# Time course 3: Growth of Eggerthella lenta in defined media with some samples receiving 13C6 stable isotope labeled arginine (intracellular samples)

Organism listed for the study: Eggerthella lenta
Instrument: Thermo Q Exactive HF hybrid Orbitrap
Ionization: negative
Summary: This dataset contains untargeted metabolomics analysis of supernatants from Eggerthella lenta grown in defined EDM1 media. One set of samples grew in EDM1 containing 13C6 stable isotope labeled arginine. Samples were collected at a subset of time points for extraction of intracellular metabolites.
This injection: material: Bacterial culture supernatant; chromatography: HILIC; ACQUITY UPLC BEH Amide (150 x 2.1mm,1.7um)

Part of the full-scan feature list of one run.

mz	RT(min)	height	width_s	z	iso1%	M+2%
91.0002	6.43	1.9e4	8	-	-	-
112.9643	6.43	1.6e4	9	-	-	-
187.8144	6.44	4.3e4	16	-	-	-
189.8657	6.44	2.2e4	20	-	-	-
240.8555	6.44	1.8e4	7	-	-	-
132.8396	6.44	1.7e4	25	-	-	-
279.8568	6.44	1.7e4	42	-	-	-
376.8126	6.45	4.7e4	59	1	19	53
61.9797	6.45	3.7e4	9	-	-	-
122.8940	6.45	3.3e4	19	-	-	-
330.8072	6.45	2.9e4	43	-	-	-
266.0895	6.45	2.7e4	2	-	-	-
104.9538	6.45	1.9e4	22	-	-	-
162.8471	6.45	1.8e4	14	-	-	-
178.9042	6.45	1.8e4	47	-	-	-
326.9035	6.46	3.8e4	41	-	-	-
248.8872	6.46	3.5e4	41	-	-	-
174.8649	6.46	3.4e4	14	-	-	-
113.0085	6.46	1.4e4	5	-	-	-
358.8466	6.46	1.4e4	6	-	-	-
129.9758	6.48	6.6e4	7	-	-	-
91.0070	6.48	2.6e4	9	-	-	-
330.0469	6.48	2.4e4	8	-	-	-
142.9817	6.48	1.8e4	31	-	-	-
112.9874	6.48	1.8e4	9	-	-	-
125.8994	6.48	1.5e4	15	-	-	-
212.8848	6.49	5.9e4	20	-	-	-
243.8992	6.49	3.4e4	19	-	-	-
98.9069	6.49	3.4e4	87	-	-	-
331.9328	6.49	2.0e4	67	-	-	-
168.8870	6.50	8.3e4	20	-	-	-
138.8602	6.50	5.0e4	74	-	-	-
92.9200	6.50	2.3e4	63	-	-	-
132.8957	6.50	1.8e4	7	-	-	-
105.9894	6.51	1.1e5	7	-	-	-
189.9068	6.51	3.2e4	13	-	-	-
168.8755	6.51	2.1e4	20	-	-	-
113.0076	6.51	1.7e4	13	-	-	-
335.8912	6.53	7.1e4	43	-	-	-
143.8651	6.54	2.1e5	20	-	-	-
180.8997	6.54	2.0e5	74	-	-	-
128.8781	6.54	1.1e5	21	-	-	-
136.9098	6.54	8.6e4	83	-	-	-
325.8624	6.54	8.3e4	21	-	-	-
123.9020	6.54	4.8e4	95	-	-	-
138.9068	6.54	3.2e4	48	-	-	-
327.8592	6.54	2.9e4	9	-	-	-
290.0335	6.54	2.7e4	3	-	-	-
385.8738	6.54	2.4e4	42	-	-	-
99.9259	6.54	2.1e4	7	-	-	-
116.9963	6.54	1.4e4	10	-	-	-
168.8364	6.54	1.4e4	7	-	-	-
277.8769	6.54	1.4e4	3	-	-	-
172.8679	6.55	1.9e5	42	-	-	-
317.8304	6.55	1.8e5	6	1	13	17
126.8810	6.55	1.8e5	22	-	-	-
182.8966	6.55	6.8e4	64	-	-	-
357.8807	6.55	5.3e4	4	-	-	-
321.9037	6.55	4.9e4	15	-	-	-
238.8584	6.55	2.1e4	21	-	-	-
217.8655	6.56	2.1e5	2	-	-	-
267.8481	6.56	2.0e5	4	-	-	-
160.8331	6.56	6.0e4	7	-	-	-
121.9440	6.56	4.2e4	30	-	-	-
359.8776	6.56	3.0e4	3	-	-	-
179.8405	6.57	2.0e5	3	-	-	-
181.8376	6.57	1.8e5	3	-	-	-
118.0510	6.57	1.5e5	117	-	-	-
96.9697	6.58	2.0e5	5	-	-	-
221.9028	6.58	1.3e5	14	-	-	-
159.8451	6.58	1.1e5	3	-	-	-
132.9463	6.58	7.3e4	3	-	-	-
257.8034	6.58	6.9e4	3	-	-	-
166.8364	6.58	5.9e4	5	-	-	-
129.8672	6.58	4.1e4	4	-	-	-
201.8349	6.58	4.0e4	5	-	-	-
276.0184	6.58	3.7e4	3	-	-	-
169.8341	6.58	3.1e4	7	-	-	-
255.7481	6.59	1.2e5	4	-	-	-
182.8713	6.59	1.1e5	3	-	-	-
197.8552	6.59	1.0e5	3	-	-	-
220.8534	6.59	7.5e4	6	-	-	-
257.8353	6.59	6.8e4	6	-	-	-
195.7939	6.59	6.4e4	6	-	-	-
217.8500	6.59	4.0e4	8	-	-	-
259.8962	6.59	3.6e4	4	-	-	-
255.8974	6.60	1.0e5	6	-	-	-
257.8956	6.60	8.8e4	6	-	-	-
90.9873	6.60	5.0e4	10	-	-	-
180.8597	6.60	4.9e4	5	-	-	-
193.9792	6.60	4.0e4	5	-	-	-
75.0088	6.60	3.9e4	13	-	-	-
300.8670	6.60	2.8e4	5	-	-	-
162.8789	6.61	1.1e5	5	-	-	-
208.9347	6.61	6.5e4	4	-	-	-
140.9759	6.61	6.3e4	9	-	-	-
164.7963	6.63	6.1e4	6	-	-	-
142.9729	6.63	5.3e4	9	-	-	-
174.8609	6.63	3.8e4	4	-	-	-
177.9130	6.63	3.3e4	5	-	-	-
194.9060	6.64	1.0e5	6	-	-	-
220.9380	6.64	6.8e4	4	-	-	-
177.9031	6.64	5.5e4	6	-	-	-
87.9727	6.64	5.2e4	5	-	-	-
197.7541	6.65	2.0e5	2	-	-	-
195.7578	6.65	1.5e5	2	-	-	-
202.9290	6.65	1.3e5	2	-	-	-
70.9461	6.65	1.2e5	6	-	-	-
218.9408	6.65	1.1e5	5	-	-	-
72.9431	6.65	8.6e4	8	-	-	-
164.8745	6.65	6.9e4	5	-	-	-
223.9003	6.65	6.3e4	3	-	-	-
192.9001	6.65	5.8e4	4	-	-	-
134.9230	6.65	5.3e4	4	-	-	-
138.8901	6.65	3.9e4	3	-	-	-
129.0194	6.66	1.8e5	6	-	-	-
98.0248	6.66	1.8e5	14	-	-	-
146.0459	6.66	1.6e5	6	-	-	-
129.0558	6.66	1.4e5	4	-	-	-
133.0667	6.66	1.4e5	6	-	-	-
174.0772	6.66	1.2e5	4	-	-	-
176.0386	6.66	1.2e5	6	-	-	-
159.8605	6.66	8.3e4	3	-	-	-
131.0350	6.66	6.8e4	6	-	-	-
132.0302	6.66	6.1e4	4	-	-	-
197.7883	6.66	6.0e4	5	-	-	-
232.8537	6.67	1.8e5	10	-	-	-
215.8769	6.67	1.2e5	6	-	-	-
184.0074	6.67	8.0e4	5	-	-	-
131.0542	6.67	7.0e4	9	-	-	-
118.8996	6.67	5.6e4	5	-	-	-
137.8735	6.67	3.4e4	7	-	-	-
158.8628	6.67	1.9e5	5	-	-	-
73.0295	6.67	1.8e5	5	-	-	-
285.8142	6.67	1.6e5	12	-	-	-
234.8508	6.67	1.6e5	5	-	-	-
283.8172	6.67	1.6e5	11	-	-	-
88.0040	6.67	1.4e5	3	-	-	-
156.0666	6.67	1.3e5	4	-	-	-
63.9560	6.67	1.2e5	5	-	-	-
64.4563	6.67	9.0e4	6	-	-	-
63.9570	6.67	8.5e4	5	-	-	-
119.0541	6.67	7.5e4	11	-	-	-
222.8502	6.67	7.4e4	5	-	-	-
134.8976	6.67	6.5e4	5	-	-	-
191.8166	6.67	6.2e4	7	-	-	-
184.8765	6.67	5.7e4	11	-	-	-
87.0088	6.67	5.2e4	13	-	-	-
170.8481	6.69	2.0e5	6	-	-	-
177.8368	6.69	1.5e5	5	-	-	-
178.8337	6.69	1.5e5	6	-	-	-
99.0088	6.69	1.3e5	6	-	-	-
64.4553	6.69	1.2e5	5	-	-	-
119.0350	6.69	1.2e5	5	-	-	-
165.0557	6.69	9.8e4	11	-	-	-
172.0979	6.69	6.3e4	14	-	-	-
178.0509	6.69	5.9e4	3	-	-	-
133.0507	6.69	5.0e4	9	-	-	-
223.8395	6.69	4.9e4	13	-	-	-
287.8111	6.69	4.6e4	13	-	-	-
123.8779	6.69	3.6e4	3	-	-	-
64.9546	6.69	3.4e4	8	-	-	-
199.7940	6.69	2.1e5	7	-	-	-
199.7888	6.70	6.2e4	9	-	-	-
90.9880	6.70	5.9e4	15	-	-	-
221.0304	6.71	9.2e4	3	-	-	-
195.7943	6.71	9.0e4	6	-	-	-
201.8564	6.71	7.1e4	6	-	-	-
186.8657	6.71	5.2e4	3	-	-	-
88.0404	6.71	3.5e4	6	-	-	-
138.8815	6.72	9.5e4	6	-	-	-
255.7447	6.72	7.8e4	3	-	-	-
140.8786	6.72	5.5e4	8	-	-	-
184.8684	6.73	1.9e5	6	-	-	-
201.8534	6.73	6.7e4	7	-	-	-
96.9222	6.73	6.4e4	3	-	-	-
230.9665	6.73	4.4e4	4	-	-	-
206.8400	6.74	1.0e5	5	-	-	-
159.8452	6.74	6.1e4	3	-	-	-
169.8339	6.74	5.6e4	4	-	-	-
104.0353	6.74	5.1e4	3	-	-	-
115.0401	6.74	3.5e4	7	-	-	-
178.0509	6.74	3.3e4	6	-	-	-
413.6501	6.75	1.9e5	2	-	-	-
411.6528	6.75	1.4e5	2	-	-	-
118.9261	6.75	7.9e4	6	-	-	-
211.8310	6.76	2.0e5	6	-	-	-
179.8404	6.76	2.0e5	6	-	-	-
208.8370	6.76	1.3e5	5	-	-	-
223.9000	6.76	5.3e4	3	-	-	-
293.1763	6.76	2.9e4	6	-	-	-
219.8626	6.77	2.1e5	2	-	-	-
164.8975	6.77	2.1e5	6	-	-	-
301.8631	6.77	1.8e5	2	-	-	-
279.0124	6.77	1.8e5	2	-	-	-
225.8975	6.77	1.8e5	2	-	-	-
174.9262	6.77	1.5e5	3	-	-	-
114.9340	6.77	1.3e5	5	-	-	-
120.9076	6.77	1.0e5	6	-	-	-
138.8900	6.77	9.6e4	3	-	-	-
